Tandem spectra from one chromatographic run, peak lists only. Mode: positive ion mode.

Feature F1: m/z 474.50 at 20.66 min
403.356|1000
431.351|563
465.357|556
467.372|425
449.359|374
415.355|370
447.347|360
429.336|322
433.367|320
404.358|315

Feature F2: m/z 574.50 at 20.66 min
557.366|1000
550.630|459
558.369|428
559.468|314
521.418|283
551.629|272
561.404|255
571.339|220
279.231|212
561.472|201

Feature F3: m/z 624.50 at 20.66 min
619.484|1000
309.279|766
617.458|732
615.437|714
610.183|695
621.422|573
355.070|535
616.425|509
611.183|493
611.325|487

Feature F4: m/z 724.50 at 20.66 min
714.536|1000
715.540|459
703.572|426
184.073|337
704.575|216
716.539|181
719.489|128
697.502|101
157.123|90
702.534|87

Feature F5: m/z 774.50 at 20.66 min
184.072|1000
756.549|833
757.545|434
768.502|392
767.504|348
760.508|267
753.488|237
770.514|237
752.478|229
771.457|224

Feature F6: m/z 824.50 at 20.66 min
806.573|1000
804.532|772
818.510|615
184.072|483
813.538|480
811.519|467
807.579|458
309.279|456
805.548|437
805.036|380

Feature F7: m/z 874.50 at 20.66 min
871.065|1000
870.568|833
857.559|464
855.551|433
871.572|418
309.279|402
860.527|358
862.078|259
862.540|248
866.495|247

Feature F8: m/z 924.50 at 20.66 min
915.102|1000
627.542|733
914.605|679
903.549|622
906.570|539
915.611|521
916.094|469
909.523|436
922.010|408
900.568|404

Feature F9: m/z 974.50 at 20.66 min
964.716|1000
958.034|934
957.557|784
967.703|761
958.561|730
489.355|657
959.620|608
958.625|596
523.330|589
527.308|501

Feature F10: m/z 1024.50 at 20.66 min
1001.581|1000
1010.709|984
1013.128|935
1021.582|889
1002.632|862
1013.625|818
545.321|809
1002.082|793
1003.146|788
557.363|590

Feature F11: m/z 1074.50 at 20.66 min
1058.642|1000
1061.628|980
1069.708|834
1067.639|800
1057.666|650
1063.646|622
1070.709|566
1055.667|531
1066.641|531
693.223|475

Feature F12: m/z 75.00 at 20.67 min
59.048|1000
53.001|195
69.041|109
53.037|85
55.050|55
70.064|53
72.078|46
61.027|45
60.079|45
51.021|39

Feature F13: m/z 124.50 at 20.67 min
59.050|1000
118.086|942
65.038|475
73.065|366
121.030|331
91.056|325
122.094|255
58.066|244
59.073|240
77.040|226

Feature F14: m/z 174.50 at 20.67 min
158.155|1000
149.024|333
135.046|165
135.105|154
158.098|121
73.065|109
163.040|109
57.071|108
153.093|106
102.092|103

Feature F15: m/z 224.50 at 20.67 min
205.160|1000
149.025|753
220.182|325
159.067|296
217.111|204
222.114|199
93.072|199
177.127|191
145.101|183
121.102|170

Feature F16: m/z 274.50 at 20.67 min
149.022|1000
150.026|154
205.086|59
256.296|46
57.069|42
270.277|41
107.070|36
121.027|34

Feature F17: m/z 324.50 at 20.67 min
319.285|1000
111.116|672
199.170|633
151.098|382
69.069|311
320.288|243
304.301|240
133.086|236
89.059|232
309.206|184

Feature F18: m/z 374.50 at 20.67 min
363.311|1000
360.364|728
357.249|448
364.310|349
149.024|308
361.366|231
195.124|219
133.088|211
352.322|211
355.071|179

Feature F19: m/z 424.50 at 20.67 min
389.341|1000
407.340|806
185.081|621
403.350|481
129.018|406
401.273|386
390.346|355
415.355|347
408.348|340
329.161|295

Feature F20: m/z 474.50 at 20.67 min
403.355|1000
431.351|562
465.359|486
467.371|364
433.361|349
449.361|337
447.346|314
404.357|295
415.352|287
413.338|230

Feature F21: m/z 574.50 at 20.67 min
557.368|1000
550.628|607
558.371|535
559.385|367
559.473|307
521.418|282
551.632|260
555.352|246
279.231|229
569.429|229

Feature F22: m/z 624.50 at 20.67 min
610.182|1000
619.481|823
309.277|675
615.433|666
620.476|562
617.450|555
355.068|537
611.188|463
611.327|402
609.446|369

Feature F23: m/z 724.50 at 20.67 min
714.536|1000
715.541|454
703.574|396
184.073|344
704.571|201
716.543|183
711.489|140
719.494|109
157.121|103
697.504|82

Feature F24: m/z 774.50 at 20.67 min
756.550|1000
184.074|833
757.555|428
767.509|428
758.558|422
768.518|326
766.663|300
752.520|270
769.515|262
760.509|246

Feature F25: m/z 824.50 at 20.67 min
806.576|1000
818.519|679
804.547|631
805.558|619
807.574|522
309.279|503
184.074|455
813.534|318
814.561|292
805.040|291

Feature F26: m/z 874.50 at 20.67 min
870.573|1000
855.533|562
871.081|398
859.521|370
858.067|348
871.584|320
309.282|293
857.559|286
856.549|259
852.564|238

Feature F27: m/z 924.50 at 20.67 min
915.085|1000
627.536|954
922.646|943
915.592|941
914.023|876
901.570|839
914.586|832
505.322|823
903.561|703
309.275|654

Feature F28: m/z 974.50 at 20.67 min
957.555|1000
958.047|929
966.683|806
958.536|786
969.087|773
969.592|681
959.653|663
958.615|662
505.316|622
953.596|602

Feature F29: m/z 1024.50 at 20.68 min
1001.564|1000
1003.501|812
1012.685|710
557.382|684
1009.672|665
561.297|637
543.269|596
567.291|563
1017.557|545
1007.617|540

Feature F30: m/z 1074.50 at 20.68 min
1058.648|1000
1059.706|998
1067.565|924
1062.602|898
1068.637|875
1069.714|744
1060.542|721
619.487|685
1057.649|638
711.495|629

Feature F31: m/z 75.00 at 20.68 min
59.050|1000
61.030|151
69.046|148
53.003|119
70.064|92
72.080|81
60.053|77
65.039|63
51.025|36
60.082|35

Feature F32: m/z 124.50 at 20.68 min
118.087|1000
58.066|865
59.049|730
65.039|531
73.065|483
121.030|405
91.055|271
59.073|255
77.039|252
100.074|195

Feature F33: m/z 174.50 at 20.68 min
158.153|1000
149.022|303
135.041|230
135.101|157
133.067|127
158.097|123
163.034|122
159.155|122
121.089|113
155.052|113

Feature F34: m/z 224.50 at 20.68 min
205.157|1000
149.021|877
220.180|311
159.062|236
217.105|229
129.068|197
204.140|176
219.178|170
163.147|160
145.098|152

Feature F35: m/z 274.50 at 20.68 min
149.021|1000
150.025|103
256.298|60
205.084|57
57.068|40
270.275|36
107.068|35

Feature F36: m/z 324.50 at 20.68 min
319.284|1000
199.169|708
111.117|656
151.096|410
69.070|253
89.060|240
320.288|236
304.301|229
133.088|196
317.118|178

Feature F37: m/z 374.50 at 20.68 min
363.313|1000
360.365|708
357.244|374
149.024|350
370.335|347
364.315|258
352.320|225
371.332|223
361.367|217
195.125|208

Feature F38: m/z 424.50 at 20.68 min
407.343|1000
389.342|998
401.273|758
185.081|654
419.314|637
403.346|581
129.019|490
421.339|439
415.338|434
413.318|431

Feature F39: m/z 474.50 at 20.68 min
403.357|1000
431.352|587
465.361|434
467.370|407
415.355|378
447.346|332
449.362|320
433.365|311
468.382|288
404.360|276

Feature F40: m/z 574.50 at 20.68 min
557.362|1000
550.630|534
558.370|510
521.427|346
559.376|340
551.636|285
559.469|270
535.399|229
279.231|229
553.410|209

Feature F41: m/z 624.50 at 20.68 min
619.486|1000
309.277|805
610.181|724
615.445|664
611.316|623
617.450|545
607.436|542
605.400|489
355.071|480
621.414|439

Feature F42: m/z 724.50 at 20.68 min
714.538|1000
715.541|453
703.573|425
184.073|325
704.583|232
716.546|147
157.122|128
697.510|78
719.497|75
711.486|74

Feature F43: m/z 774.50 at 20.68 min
184.074|1000
756.554|754
769.511|406
768.488|385
757.563|365
761.013|249
758.569|238
759.233|234
309.281|233
767.519|233

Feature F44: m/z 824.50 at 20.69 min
806.577|1000
807.568|886
804.549|707
309.281|623
813.546|523
184.074|518
818.521|467
802.555|444
805.040|413
808.596|394

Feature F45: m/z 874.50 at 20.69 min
870.565|1000
871.076|956
869.499|687
871.585|644
856.543|593
859.039|577
857.547|568
862.066|561
869.983|560
859.524|535

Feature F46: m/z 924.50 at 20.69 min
914.588|1000
915.098|909
922.668|577
627.534|574
914.009|494
913.508|425
909.598|411
915.601|405
903.542|364
903.040|362

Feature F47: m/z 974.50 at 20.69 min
958.610|1000
957.543|771
966.688|625
964.699|603
505.323|550
527.311|508
972.602|440
958.053|418
953.634|406
967.667|399

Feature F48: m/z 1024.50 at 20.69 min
1002.583|1000
1003.644|962
1001.570|831
1015.599|819
1010.644|738
1006.639|702
543.284|583
1010.750|568
1008.720|565
1019.705|515

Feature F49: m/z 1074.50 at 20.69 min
1068.665|1000
1067.604|936
1061.624|677
1066.685|551
1063.760|509
1062.906|508
1065.629|508
1068.584|489
1072.683|487
1061.516|465

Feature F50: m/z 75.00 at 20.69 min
59.048|1000
72.079|194
53.002|173
69.043|120
61.029|111
53.036|87
60.046|80
60.079|52
70.066|48
73.061|45

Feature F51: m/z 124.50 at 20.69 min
118.088|1000
59.051|689
65.040|465
121.031|303
122.098|300
58.067|195
59.073|189
73.065|159
72.081|148
119.091|142

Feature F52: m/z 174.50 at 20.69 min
158.153|1000
149.021|356
158.094|204
73.065|159
135.043|145
102.090|140
162.108|139
133.064|138
170.096|132
159.156|121

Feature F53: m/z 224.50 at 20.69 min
205.157|1000
149.024|716
220.181|320
207.172|238
159.066|233
163.148|195
93.068|195
219.173|188
91.052|180
145.102|179

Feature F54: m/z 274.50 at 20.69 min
149.023|1000
150.026|114
256.301|94
205.085|69
57.069|58
270.277|38
107.069|36
121.029|34

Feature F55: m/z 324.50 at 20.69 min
319.287|1000
111.118|989
199.171|746
151.096|516
133.089|323
320.289|313
304.302|284
147.081|269
69.070|256
317.247|248

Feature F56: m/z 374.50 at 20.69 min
363.311|1000
360.361|598
357.247|459
370.332|366
364.314|268
149.023|250
133.087|244
359.284|234
195.123|228
287.234|220

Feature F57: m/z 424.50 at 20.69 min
389.343|1000
407.345|774
403.347|692
415.334|689
401.275|652
129.019|561
405.331|531
185.082|522
419.316|477
408.321|409

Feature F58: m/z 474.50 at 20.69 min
403.357|1000
431.351|560
465.360|463
467.371|423
449.363|373
447.346|348
404.363|333
433.361|311
468.378|308
415.355|295

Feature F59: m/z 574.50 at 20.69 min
557.367|1000
550.629|630
558.373|366
559.379|335
551.635|325
559.474|313
521.422|285
561.486|278
279.233|263
571.339|239

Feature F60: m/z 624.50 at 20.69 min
619.480|1000
309.278|897
610.181|812
355.072|684
615.433|675
611.183|646
609.457|611
611.323|611
617.449|608
614.475|584

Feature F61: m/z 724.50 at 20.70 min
714.538|1000
715.544|479
703.575|422
184.072|405
716.545|187
704.578|173
711.489|95
157.123|93
719.491|89
705.583|86

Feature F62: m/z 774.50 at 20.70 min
184.075|1000
756.554|887
767.509|444
757.566|319
772.556|312
760.518|303
758.577|292
769.513|291
761.555|271
752.519|259

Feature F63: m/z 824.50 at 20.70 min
806.576|1000
804.545|693
309.281|550
805.551|459
184.074|411
807.567|405
805.043|398
819.521|371
818.524|370
813.534|340

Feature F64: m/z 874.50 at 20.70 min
870.581|1000
871.579|886
855.565|730
871.084|710
869.506|622
859.527|601
309.280|562
856.563|503
862.555|496
857.565|418

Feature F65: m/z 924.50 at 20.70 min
914.601|1000
915.109|717
903.051|678
627.537|536
915.605|534
922.664|525
906.602|521
903.560|485
913.521|471
904.060|442

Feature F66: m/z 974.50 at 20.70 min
957.541|1000
959.126|871
505.330|842
967.640|720
958.034|717
964.724|681
966.691|639
958.541|602
489.352|559
959.627|499

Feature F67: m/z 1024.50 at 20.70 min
1021.607|1000
1001.584|917
1010.701|645
1002.665|605
1015.656|536
1011.617|532
543.291|525
545.305|515
1008.757|514
1006.613|511

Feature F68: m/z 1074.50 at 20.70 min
1068.584|1000
1065.630|967
1055.778|926
1064.695|871
1067.592|811
1069.703|809
1051.688|804
1059.507|775
1050.877|745
611.290|684

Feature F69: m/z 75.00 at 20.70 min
59.048|1000
53.001|138
60.047|127
69.044|108
53.038|67
61.024|59
61.040|57
56.048|38
72.044|38
53.996|35

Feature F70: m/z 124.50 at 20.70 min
118.085|1000
59.048|765
58.063|533
65.038|424
121.026|293
122.096|283
73.063|260
77.036|219
72.079|209
93.058|195

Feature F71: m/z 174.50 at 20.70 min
158.152|1000
149.021|411
69.068|147
135.041|142
135.095|139
158.097|134
102.090|129
170.096|115
130.068|105
149.117|101

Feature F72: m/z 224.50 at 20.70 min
205.158|1000
149.024|905
220.183|312
93.070|268
219.177|215
217.107|201
177.055|185
207.171|184
133.098|184
159.067|179

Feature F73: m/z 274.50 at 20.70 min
149.024|1000
150.027|90
205.087|60
256.297|58
57.069|39
121.028|34

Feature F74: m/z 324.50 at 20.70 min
111.117|1000
199.169|936
319.282|935
151.097|516
69.069|339
320.291|257
304.300|252
89.059|229
133.087|203
317.115|200

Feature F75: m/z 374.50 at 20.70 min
363.308|1000
360.361|751
370.329|645
149.024|441
287.237|385
364.313|319
357.239|315
352.322|301
195.121|264
357.279|258

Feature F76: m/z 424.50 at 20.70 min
389.340|1000
407.339|988
401.267|796
403.346|656
185.080|652
415.343|589
421.335|577
129.018|521
419.312|516
413.319|407

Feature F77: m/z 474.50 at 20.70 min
403.359|1000
431.355|568
465.361|404
467.375|402
449.366|362
404.362|323
447.348|323
415.355|295
433.364|284
279.233|273

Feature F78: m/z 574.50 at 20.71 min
557.369|1000
550.629|598
558.374|425
559.379|379
559.472|365
551.634|308
279.232|255
571.340|250
561.482|243
521.420|243

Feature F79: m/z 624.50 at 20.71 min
309.279|1000
610.185|822
619.480|821
611.318|813
617.454|613
355.069|612
605.424|594
615.441|555
611.184|486
609.462|475

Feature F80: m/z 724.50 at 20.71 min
714.540|1000
715.545|524
184.074|422
703.577|379
704.578|231
716.537|173
157.122|110
702.536|83
719.494|75
717.554|70

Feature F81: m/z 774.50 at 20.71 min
184.073|1000
756.545|785
757.557|667
760.510|501
769.500|320
758.565|317
759.232|301
754.534|292
309.280|284
761.001|247

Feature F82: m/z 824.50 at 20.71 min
806.570|1000
804.535|785
807.570|537
818.526|525
309.278|514
805.534|492
805.039|372
184.073|336
813.533|307
815.547|291

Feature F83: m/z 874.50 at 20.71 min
870.565|1000
855.535|893
871.061|797
309.274|655
856.543|623
871.570|518
869.474|421
857.553|366
603.532|340
868.535|319

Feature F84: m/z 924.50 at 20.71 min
627.534|1000
913.529|948
914.602|756
903.054|638
922.010|564
922.666|553
903.551|507
906.536|489
901.533|456
915.609|439

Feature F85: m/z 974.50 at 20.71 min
505.328|1000
958.620|735
489.359|592
970.592|539
503.308|479
487.335|464
964.710|442
523.344|435
958.053|430
959.131|410

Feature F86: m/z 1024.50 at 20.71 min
1004.640|1000
1002.645|963
1016.647|843
1001.571|695
1018.683|574
1009.713|518
1003.662|479
1013.630|465
1021.704|429
1017.606|428

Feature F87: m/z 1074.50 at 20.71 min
1052.600|1000
1057.641|961
1065.823|755
1062.041|653
1065.541|606
1065.637|606
1067.613|583
1069.684|583
1054.650|581
1066.719|556

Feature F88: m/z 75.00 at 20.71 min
59.048|1000
53.001|206
69.043|141
61.028|125
60.049|105
56.052|52
60.078|45
72.042|37
51.021|34
70.064|30

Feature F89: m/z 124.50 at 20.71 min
118.084|1000
59.048|577
58.065|458
121.026|294
65.037|292
72.079|246
73.062|181
59.071|153
122.093|152
91.055|147

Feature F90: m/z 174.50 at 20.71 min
158.152|1000
149.023|386
159.156|203
158.090|190
73.064|187
102.090|170
162.112|147
120.080|135
135.100|134
57.068|133

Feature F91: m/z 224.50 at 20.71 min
205.159|1000
149.023|906
220.185|466
217.107|244
145.102|240
91.053|219
207.169|198
206.164|191
131.084|190
219.177|188

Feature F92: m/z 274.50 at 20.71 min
149.023|1000
150.026|117
256.299|73
205.086|70
121.028|35
57.070|34
107.070|30

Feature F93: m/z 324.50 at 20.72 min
319.284|1000
199.169|729
111.115|494
151.096|370
320.281|305
69.070|286
147.080|252
133.091|230
304.298|226
309.209|192

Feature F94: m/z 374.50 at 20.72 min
363.310|1000
370.328|714
360.358|620
287.235|504
149.023|453
352.320|337
269.224|317
133.089|300
357.238|292
106.084|245

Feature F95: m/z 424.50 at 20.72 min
389.341|1000
401.273|982
407.339|941
185.081|702
419.316|666
403.343|644
415.345|553
405.328|552
417.241|549
129.018|525

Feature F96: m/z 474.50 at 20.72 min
403.358|1000
431.353|633
465.363|475
467.371|417
415.353|379
449.363|375
447.351|353
404.361|326
451.361|308
433.362|298

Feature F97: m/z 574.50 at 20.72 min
557.368|1000
550.628|569
559.474|421
558.368|402
551.631|336
279.232|253
561.400|243
561.485|231
555.353|223
309.278|219

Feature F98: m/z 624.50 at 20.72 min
619.485|1000
610.188|806
309.279|730
611.326|588
615.444|585
620.477|518
617.459|477
355.073|450
611.189|389
609.463|366

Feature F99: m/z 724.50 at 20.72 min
714.538|1000
715.543|479
703.576|454
184.074|359
704.574|208
716.538|188
157.122|103
711.491|80
719.493|73
705.580|70

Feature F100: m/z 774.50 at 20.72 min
184.072|1000
756.561|617
757.559|559
309.277|392
761.015|382
759.541|381
760.508|372
758.581|368
761.523|319
767.518|297

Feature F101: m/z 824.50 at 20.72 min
806.566|1000
804.539|812
807.590|532
309.278|530
818.512|523
805.033|519
820.526|475
805.540|429
184.072|427
813.536|324

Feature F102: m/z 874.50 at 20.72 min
870.562|1000
855.540|800
871.070|654
309.278|473
859.533|471
856.548|410
603.531|395
869.484|379
857.547|335
871.573|332

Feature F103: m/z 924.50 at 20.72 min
914.598|1000
913.522|892
915.105|810
627.535|769
915.586|762
903.046|698
922.667|584
901.554|530
628.544|522
489.364|521

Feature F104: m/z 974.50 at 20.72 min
505.325|1000
959.121|855
958.043|744
957.545|630
959.622|584
969.616|544
967.710|543
958.621|529
489.357|500
964.693|497

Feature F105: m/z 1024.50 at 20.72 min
1001.574|1000
1003.678|765
1007.619|744
1016.641|735
543.276|663
1002.582|645
1002.061|576
1010.642|561
1019.658|528
1008.765|510

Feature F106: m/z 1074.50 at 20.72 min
1067.578|1000
1069.602|949
1057.649|867
1051.715|789
1066.574|772
1059.719|745
1061.696|646
1070.269|645
1054.544|640
1066.867|624

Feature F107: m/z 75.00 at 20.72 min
59.049|1000
69.045|198
60.046|123
61.028|122
53.002|108
53.040|75
58.066|63
72.079|48
55.054|47
67.055|44

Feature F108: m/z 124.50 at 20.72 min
118.086|1000
58.065|699
59.049|664
73.064|368
65.038|334
121.028|249
108.080|204
77.038|203
72.080|202
122.094|195

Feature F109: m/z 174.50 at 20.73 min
158.155|1000
149.026|450
102.093|224
163.123|158
135.111|135
73.067|133
121.031|133
158.098|131
159.157|130
150.027|115

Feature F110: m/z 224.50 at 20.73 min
149.022|1000
205.158|968
220.181|407
214.088|302
159.066|257
206.164|253
207.162|217
117.070|213
95.085|212
69.069|206

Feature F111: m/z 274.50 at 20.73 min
149.022|1000
150.025|118
205.083|79
256.295|57
270.276|47
57.069|41
121.027|38
81.069|35
107.070|34
245.224|31

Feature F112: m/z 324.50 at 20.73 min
199.169|1000
111.115|840
319.277|789
151.093|542
69.070|405
304.298|387
317.110|275
317.247|258
301.137|247
89.059|245

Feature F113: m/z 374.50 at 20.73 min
363.311|1000
370.333|914
360.365|863
357.265|690
287.237|663
149.023|589
269.229|370
352.323|353
133.093|341
106.086|321

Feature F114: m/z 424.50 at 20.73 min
401.273|1000
407.342|989
389.341|912
419.315|803
185.082|774
403.352|736
415.287|707
357.280|662
375.289|644
417.237|617

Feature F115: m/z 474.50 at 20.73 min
403.356|1000
431.350|705
465.356|521
279.231|436
404.361|431
449.362|409
447.347|387
467.369|380
429.333|332
415.355|324

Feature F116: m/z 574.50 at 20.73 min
557.368|1000
550.625|873
551.631|476
559.366|447
559.466|444
558.370|423
521.418|415
561.486|340
571.337|323
517.388|322

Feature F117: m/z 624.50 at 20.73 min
619.483|1000
611.320|938
309.279|838
610.183|653
355.070|613
615.448|548
618.443|527
601.433|500
611.183|469
612.178|417

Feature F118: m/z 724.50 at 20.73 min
714.538|1000
703.575|483
715.540|462
184.073|436
704.577|282
716.540|167
711.481|117
157.122|107
702.543|96
719.492|92

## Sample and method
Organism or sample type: Homo sapiens
MS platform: TripleTOF 5600+
This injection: method: SWATH positive mode; clinical group: NASH with hepatocellular carcinoma; material: serum
Title: Metabolomics and Lipidomics Screening Reveal Reprogrammed Signaling Pathways toward Cancer Development in Non-Alcoholic Steatohepatitis
Accession: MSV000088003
